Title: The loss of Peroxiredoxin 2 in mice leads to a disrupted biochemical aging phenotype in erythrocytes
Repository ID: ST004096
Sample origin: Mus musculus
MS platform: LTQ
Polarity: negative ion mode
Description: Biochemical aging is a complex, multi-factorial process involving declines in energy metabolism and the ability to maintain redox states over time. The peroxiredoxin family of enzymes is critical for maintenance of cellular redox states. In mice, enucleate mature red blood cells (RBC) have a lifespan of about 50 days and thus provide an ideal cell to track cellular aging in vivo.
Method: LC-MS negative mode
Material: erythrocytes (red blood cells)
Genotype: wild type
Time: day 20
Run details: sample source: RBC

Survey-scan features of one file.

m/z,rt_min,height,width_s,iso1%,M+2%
942.9,6.10,3.6e3,5,-,-
391.0,6.10,3.3e3,4,-,-
910.0,6.10,2.8e3,6,-,-
802.4,6.11,1.4e4,7,-,-
666.8,6.11,1.1e4,7,-,-
901.8,6.11,7.6e3,6,-,-
691.5,6.11,6.6e3,10,-,-
765.4,6.11,5.8e3,3,-,-
408.5,6.11,5.6e3,3,-,-
808.6,6.11,5.1e3,4,-,-
842.4,6.11,4.8e3,6,-,-
389.2,6.11,4.3e3,4,-,-
466.9,6.11,4.1e3,3,-,-
568.9,6.11,3.4e3,7,-,-
858.6,6.12,1.6e4,3,-,-
102.2,6.12,1.4e4,56,-,-
264.3,6.12,9.5e3,8,-,-
474.5,6.12,7.0e3,7,-,-
118.2,6.12,5.6e3,16,-,-
342.3,6.12,4.1e3,7,-,-
287.4,6.12,3.9e3,5,-,-
929.6,6.12,3.9e3,5,-,-
376.3,6.12,3.8e3,6,-,-
372.8,6.13,1.2e4,4,-,-
352.6,6.13,1.1e4,9,-,-
883.2,6.13,9.9e3,6,-,-
866.1,6.13,9.9e3,17,-,-
566.6,6.13,9.3e3,2,-,-
877.8,6.13,9.1e3,4,73,-
840.5,6.13,5.2e3,2,-,-
627.4,6.13,4.4e3,5,-,-
478.4,6.13,4.2e3,8,-,-
607.6,6.13,2.3e3,3,-,-
883.8,6.13,1.6e4,4,-,-
836.5,6.13,1.2e4,7,-,-
863.2,6.13,1.2e4,8,-,-
854.5,6.13,9.5e3,3,-,-
357.1,6.13,9.5e3,8,-,-
477.5,6.13,6.0e3,12,-,-
192.2,6.13,5.8e3,3,-,-
734.5,6.13,5.6e3,8,-,-
869.0,6.13,5.4e3,3,-,-
238.2,6.13,5.1e3,6,-,-
468.2,6.13,4.6e3,4,-,-
260.2,6.13,3.6e3,6,-,-
389.0,6.13,3.6e3,4,-,-
686.3,6.13,3.4e3,3,-,-
751.6,6.13,3.0e3,6,-,-
847.3,6.14,1.6e4,9,-,-
592.6,6.14,1.1e4,3,-,-
473.5,6.14,9.3e3,15,-,-
100.3,6.14,8.3e3,4,-,-
653.2,6.14,6.0e3,2,-,-
638.5,6.14,5.5e3,3,-,-
289.3,6.14,5.2e3,4,-,-
724.6,6.14,5.2e3,8,-,-
402.2,6.14,4.6e3,4,-,-
109.2,6.15,1.2e4,19,-,-
298.4,6.15,1.1e4,4,-,-
803.5,6.15,1.1e4,5,66,-
845.4,6.15,1.1e4,4,-,-
695.4,6.15,8.1e3,4,-,-
679.0,6.15,7.9e3,5,-,-
397.2,6.15,7.3e3,4,-,-
805.5,6.15,7.1e3,7,-,-
619.6,6.15,5.6e3,4,-,-
442.4,6.15,5.1e3,7,-,-
708.7,6.15,4.4e3,7,-,-
594.6,6.15,3.7e3,5,-,-
912.3,6.15,2.1e3,3,-,-
480.5,6.15,8.1e3,6,-,-
176.2,6.15,7.0e3,4,-,-
775.9,6.15,4.9e3,5,-,-
335.3,6.15,4.0e3,2,-,-
682.1,6.15,3.5e3,4,-,-
455.9,6.15,3.4e3,7,-,-
452.7,6.15,3.0e3,3,-,-
916.2,6.15,3.0e3,2,-,-
722.5,6.16,1.3e4,12,-,-
257.3,6.16,1.1e4,3,-,-
258.4,6.16,7.3e3,5,-,-
902.7,6.16,6.9e3,4,-,-
461.4,6.16,6.4e3,2,-,-
680.8,6.16,6.3e3,3,-,-
310.5,6.16,5.3e3,7,-,-
428.9,6.16,5.0e3,3,-,-
380.4,6.16,4.2e3,3,-,-
706.9,6.16,4.1e3,2,-,-
610.6,6.16,4.0e3,4,-,-
704.0,6.16,3.8e3,5,-,-
548.9,6.16,3.5e3,3,-,-
394.2,6.16,3.4e3,3,-,-
457.4,6.16,3.3e3,4,-,-
361.3,6.16,3.2e3,8,-,-
606.8,6.16,3.1e3,3,-,-
374.3,6.17,7.8e3,2,-,-
902.1,6.17,6.6e3,4,-,-
667.9,6.17,5.1e3,4,-,-
655.0,6.17,5.1e3,4,-,-
563.6,6.17,5.0e3,2,-,-
623.6,6.17,2.6e3,2,-,-
862.5,6.17,1.6e4,5,-,-
693.7,6.17,6.9e3,9,-,-
427.4,6.17,5.8e3,4,-,-
463.7,6.17,5.7e3,5,-,-
709.4,6.17,5.6e3,4,-,-
371.1,6.17,5.6e3,6,-,-
850.6,6.17,4.3e3,3,-,-
675.8,6.17,3.9e3,4,-,-
578.6,6.17,3.1e3,2,-,-
443.6,6.17,3.0e3,5,-,-
352.5,6.18,8.9e3,5,-,-
635.7,6.18,7.7e3,6,-,-
412.6,6.18,5.6e3,9,-,-
679.7,6.18,5.6e3,9,-,-
732.5,6.18,5.3e3,8,-,-
432.5,6.18,5.3e3,4,-,-
843.3,6.18,5.1e3,6,-,-
837.5,6.18,4.1e3,7,-,-
838.6,6.18,4.0e3,3,-,-
483.5,6.18,3.0e3,2,-,-
872.9,6.19,1.6e4,2,-,-
888.4,6.19,9.4e3,5,-,-
400.3,6.19,9.2e3,7,-,-
338.5,6.19,8.4e3,4,-,-
382.6,6.19,8.0e3,5,38,-
356.1,6.19,6.6e3,5,-,-
852.3,6.19,4.4e3,3,-,-
766.1,6.19,4.1e3,3,-,-
906.5,6.19,3.5e3,2,-,-
372.6,6.19,1.5e4,8,-,-
871.3,6.19,1.3e4,9,-,-
355.0,6.19,1.2e4,1,-,-
723.6,6.19,1.2e4,6,-,-
120.2,6.19,1.2e4,25,-,-
506.5,6.19,1.1e4,8,-,-
806.0,6.19,8.1e3,5,-,-
369.3,6.19,5.6e3,8,-,-
206.2,6.19,5.1e3,4,-,-
536.8,6.19,4.4e3,3,-,-
246.2,6.19,4.1e3,4,-,-
414.2,6.19,4.1e3,4,-,-
393.7,6.19,4.1e3,4,-,-
442.8,6.19,4.0e3,6,-,-
918.7,6.19,3.5e3,3,-,-
430.1,6.19,3.1e3,4,-,-
661.6,6.20,8.8e3,11,-,-
652.6,6.20,7.9e3,1,-,-
901.4,6.20,7.7e3,7,-,-
386.8,6.20,6.9e3,2,-,-
431.4,6.20,6.0e3,3,-,-
865.9,6.20,5.7e3,5,-,-
438.7,6.20,4.9e3,2,-,-
324.7,6.20,4.3e3,3,-,-
706.6,6.20,4.2e3,5,-,-
156.2,6.20,4.1e3,16,-,-
276.2,6.20,4.0e3,3,-,-
710.3,6.20,3.9e3,5,-,-
552.6,6.21,8.2e3,4,-,-
915.7,6.21,7.6e3,3,85,-
328.4,6.21,7.4e3,6,-,-
667.6,6.21,7.0e3,4,-,-
416.5,6.21,7.0e3,7,-,-
226.2,6.21,6.6e3,5,-,-
914.1,6.21,5.7e3,5,-,-
553.5,6.21,5.1e3,11,-,-
368.8,6.21,4.9e3,9,-,-
305.4,6.21,4.6e3,2,-,-
439.6,6.21,4.5e3,8,-,-
491.5,6.21,3.8e3,7,-,-
589.7,6.21,3.1e3,6,-,-
260.3,6.21,2.8e3,4,-,-
704.7,6.21,2.7e3,6,-,-
960.5,6.21,2.5e3,5,-,-
434.4,6.21,2.1e3,9,-,-
896.0,6.21,2.0e3,3,-,-
879.7,6.21,8.8e3,2,-,-
780.4,6.21,5.4e3,5,-,-
327.5,6.21,5.2e3,6,-,-
391.2,6.21,4.0e3,7,-,-
308.6,6.21,3.5e3,9,-,-
734.9,6.21,2.3e3,3,-,-
399.2,6.22,1.0e4,5,-,-
809.6,6.22,6.4e3,4,-,-
216.2,6.22,4.6e3,2,-,-
837.8,6.22,4.0e3,3,-,-
238.2,6.22,3.5e3,7,-,-
493.5,6.22,3.1e3,4,-,-
289.2,6.22,2.3e3,8,-,-
415.4,6.23,1.2e4,3,-,-
464.4,6.23,9.2e3,4,-,-
353.3,6.23,6.2e3,6,-,-
461.5,6.23,4.8e3,9,-,-
724.7,6.23,4.5e3,3,-,-
395.6,6.23,3.5e3,4,-,-
438.3,6.23,3.4e3,5,-,-
394.5,6.23,3.3e3,3,-,-
872.2,6.23,1.5e4,12,-,-
884.0,6.23,1.0e4,4,-,-
397.6,6.23,5.2e3,5,-,-
